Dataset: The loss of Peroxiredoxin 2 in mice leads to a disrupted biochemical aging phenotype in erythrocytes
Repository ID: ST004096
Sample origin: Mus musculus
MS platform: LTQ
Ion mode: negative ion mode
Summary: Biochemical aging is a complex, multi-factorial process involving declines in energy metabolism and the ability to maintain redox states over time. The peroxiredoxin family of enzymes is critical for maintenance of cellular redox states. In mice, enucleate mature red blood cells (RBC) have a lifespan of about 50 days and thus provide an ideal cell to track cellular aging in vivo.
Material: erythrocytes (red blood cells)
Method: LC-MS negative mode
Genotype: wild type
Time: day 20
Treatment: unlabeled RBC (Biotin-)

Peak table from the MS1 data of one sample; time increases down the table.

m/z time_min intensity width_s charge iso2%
120.3 0.09 2.0e3 5 - -
222.3 0.21 1.6e3 8 - -
120.3 0.30 2.5e3 27 - -
244.5 0.33 1.6e3 7 - -
330.6 0.40 1.9e3 4 1 -
156.3 0.45 2.2e3 8 - -
311.1 0.49 1.4e3 5 - -
328.6 0.50 1.3e3 4 - -
117.1 0.51 1.2e4 6 - -
195.0 0.52 5.5e3 6 - -
294.9 0.53 1.7e3 5 - -
342.8 0.53 3.3e3 3 1 -
554.9 0.53 1.6e3 2 - -
324.9 0.54 2.2e3 4 1 -
842.5 0.54 1.5e3 4 - -
442.9 0.54 1.5e3 3 - -
604.8 0.55 6.9e3 2 1 7
369.0 0.55 3.6e3 4 - -
796.5 0.55 2.3e3 2 - -
287.0 0.55 2.1e3 4 - -
309.0 0.55 1.9e3 3 - -
432.8 0.56 6.1e3 3 - -
376.8 0.56 3.8e3 2 - -
286.0 0.56 3.2e3 2 - -
335.0 0.56 2.4e3 3 - -
540.7 0.56 1.8e3 3 - -
716.6 0.56 1.7e3 3 - -
352.9 0.57 1.5e4 2 - -
275.1 0.57 1.4e4 3 - -
522.0 0.57 5.9e3 2 - -
538.5 0.57 3.8e3 2 - -
422.2 0.57 1.6e3 2 - -
524.8 0.58 3.3e3 4 - -
301.0 0.59 2.5e3 7 - -
242.3 0.59 1.7e3 4 - -
380.7 0.59 1.5e4 2 - -
364.1 0.59 7.0e3 4 - -
114.4 0.59 4.6e3 4 - -
558.3 0.59 3.8e3 1 - -
649.6 0.59 3.8e3 2 - -
431.0 0.59 2.8e3 4 - -
478.3 0.59 2.7e3 2 - -
496.9 0.59 2.1e3 2 - -
665.3 0.59 1.8e3 3 - -
520.1 0.59 1.6e3 3 - -
374.9 0.59 1.5e3 3 - -
414.9 0.59 1.3e3 3 - -
289.1 0.60 1.5e4 3 1 -
187.1 0.60 9.1e3 3 - -
451.8 0.60 9.0e3 3 1 -
386.9 0.60 6.9e3 3 - -
684.5 0.60 6.8e3 2 - -
658.2 0.60 4.1e3 2 - -
402.4 0.60 4.1e3 3 - -
616.7 0.60 3.9e3 3 1 -
549.9 0.60 3.8e3 3 - -
446.9 0.60 3.7e3 3 - -
533.6 0.60 3.7e3 2 - -
528.7 0.60 3.3e3 2 - -
512.6 0.60 3.2e3 2 1 -
624.6 0.60 3.2e3 2 - -
646.8 0.60 3.0e3 3 - -
174.1 0.60 2.9e3 5 - -
403.0 0.60 2.5e3 3 - -
748.3 0.60 2.4e3 2 - -
400.9 0.60 2.4e3 3 - -
714.7 0.60 2.2e3 2 - -
683.4 0.60 2.2e3 3 - -
717.7 0.60 2.0e3 2 - -
524.1 0.60 1.7e3 3 - -
632.6 0.60 1.6e3 3 - -
612.7 0.60 1.5e3 3 - -
490.8 0.60 1.4e3 1 - -
650.5 0.61 1.1e4 2 - -
701.5 0.61 9.9e3 2 - -
560.4 0.61 7.4e3 2 - -
484.6 0.61 5.9e3 3 - -
480.5 0.61 4.0e3 3 - -
349.1 0.61 3.3e3 4 - -
544.6 0.61 3.0e3 2 - -
582.3 0.61 2.9e3 2 - -
812.6 0.61 2.2e3 3 - -
500.8 0.61 2.1e3 2 - -
799.3 0.61 2.0e3 3 - -
498.7 0.61 1.7e3 3 - -
527.9 0.61 1.6e3 3 - -
744.7 0.61 1.6e3 4 - -
794.2 0.61 1.4e3 5 - -
674.5 0.61 1.3e3 2 - -
603.7 0.62 1.2e4 2 - -
522.5 0.62 9.9e3 3 - -
252.6 0.62 9.4e3 2 - -
548.9 0.62 5.5e3 3 - -
392.8 0.62 3.4e3 3 - -
442.1 0.62 2.9e3 5 - -
550.8 0.62 2.4e3 4 - -
276.3 0.62 1.9e3 3 - -
660.5 0.62 1.6e3 3 - -
582.9 0.62 1.3e3 2 - -
176.2 0.62 6.9e3 3 - -
905.9 0.62 4.1e3 2 - -
426.0 0.62 3.3e3 4 - -
189.1 0.62 3.1e3 4 - -
741.9 0.62 3.0e3 3 - -
271.2 0.62 2.4e3 5 - -
336.0 0.62 2.1e3 3 - -
377.9 0.62 2.0e3 3 - -
759.8 0.62 1.9e3 3 - -
678.2 0.62 1.6e3 3 - -
429.0 0.62 1.5e3 3 - -
230.0 0.63 1.5e4 2 - -
160.1 0.63 7.6e3 3 - -
445.0 0.63 5.7e3 2 - -
782.7 0.63 5.3e3 2 - -
391.8 0.63 4.9e3 3 - -
662.1 0.63 3.2e3 3 - -
313.0 0.63 1.9e3 4 - -
238.1 0.63 1.6e3 3 - -
240.1 0.63 1.4e3 3 - -
209.0 0.64 1.1e4 4 - -
341.7 0.64 8.8e3 3 - -
355.1 0.64 5.4e3 6 - -
362.0 0.64 4.2e3 2 - -
376.8 0.64 4.1e3 3 - -
218.0 0.64 3.6e3 3 - -
222.2 0.64 2.6e3 2 - -
220.3 0.64 2.5e3 4 - -
314.4 0.64 2.1e3 3 - -
419.9 0.64 2.0e3 2 - -
348.2 0.64 1.4e3 2 - -
294.8 0.64 1.4e4 5 - -
165.1 0.64 1.4e4 4 - -
302.2 0.64 1.0e4 3 - -
170.0 0.64 7.0e3 3 - -
282.0 0.64 4.1e3 2 - -
622.9 0.64 3.8e3 3 - -
236.0 0.64 1.6e3 2 - -
291.2 0.65 1.1e4 2 - -
148.1 0.65 1.0e4 3 - -
325.9 0.65 5.0e3 2 - -
128.2 0.65 2.4e3 3 - -
517.5 0.66 1.4e4 3 - -
199.9 0.66 1.1e4 2 - -
567.2 0.66 3.1e3 2 - -
239.0 0.67 5.8e3 2 - -
159.1 0.67 1.4e4 7 - -
544.2 0.68 1.5e4 4 - -
436.7 0.68 1.5e4 3 - -
320.8 0.68 1.5e4 5 - -
532.5 0.68 1.5e4 3 - -
452.7 0.68 1.4e4 5 - -
524.8 0.68 1.4e4 3 - -
755.2 0.68 1.4e4 4 - -
684.5 0.68 1.3e4 4 - -
278.8 0.68 1.3e4 2 - -
614.4 0.68 1.3e4 1 - -
392.9 0.68 1.3e4 5 - -
406.8 0.68 1.2e4 5 - -
606.4 0.68 1.1e4 3 - -
104.3 0.68 1.0e4 5 - -
324.9 0.68 9.9e3 3 - -
641.6 0.68 9.8e3 3 - -
380.8 0.68 9.5e3 5 - -
298.9 0.68 8.7e3 3 - -
603.6 0.69 1.5e4 5 - -
608.0 0.69 1.5e4 4 - -
660.2 0.69 1.4e4 2 - -
750.4 0.69 1.4e4 5 - -
696.3 0.69 1.4e4 4 - -
551.0 0.69 1.4e4 5 - -
683.5 0.69 1.4e4 4 - -
775.0 0.69 1.4e4 2 - -
544.9 0.69 1.4e4 4 - -
400.5 0.69 1.4e4 2 - -
734.5 0.69 1.4e4 4 - -
536.8 0.69 1.4e4 2 - -
378.6 0.69 1.4e4 2 - -
481.9 0.69 1.3e4 3 - -
340.8 0.69 1.3e4 3 - -
175.0 0.69 1.3e4 4 - -
390.7 0.69 1.3e4 5 - -
420.6 0.69 1.3e4 3 - -
747.6 0.69 1.3e4 4 - -
439.6 0.69 1.2e4 2 - -
919.6 0.69 1.2e4 4 - -
485.7 0.69 1.2e4 5 - -
672.5 0.69 1.2e4 5 - -
227.1 0.69 1.1e4 5 - -
525.7 0.69 1.1e4 5 - -
523.5 0.69 1.1e4 4 - -
659.3 0.69 1.0e4 2 - -
496.6 0.69 9.6e3 2 - -
384.9 0.69 9.4e3 2 - -
116.1 0.69 9.0e3 5 - -
735.3 0.69 1.5e4 3 - -
682.4 0.69 1.5e4 3 - -
426.7 0.69 1.5e4 3 - -
821.5 0.69 1.5e4 4 - -
574.2 0.69 1.4e4 5 - -
674.2 0.69 1.4e4 3 - -
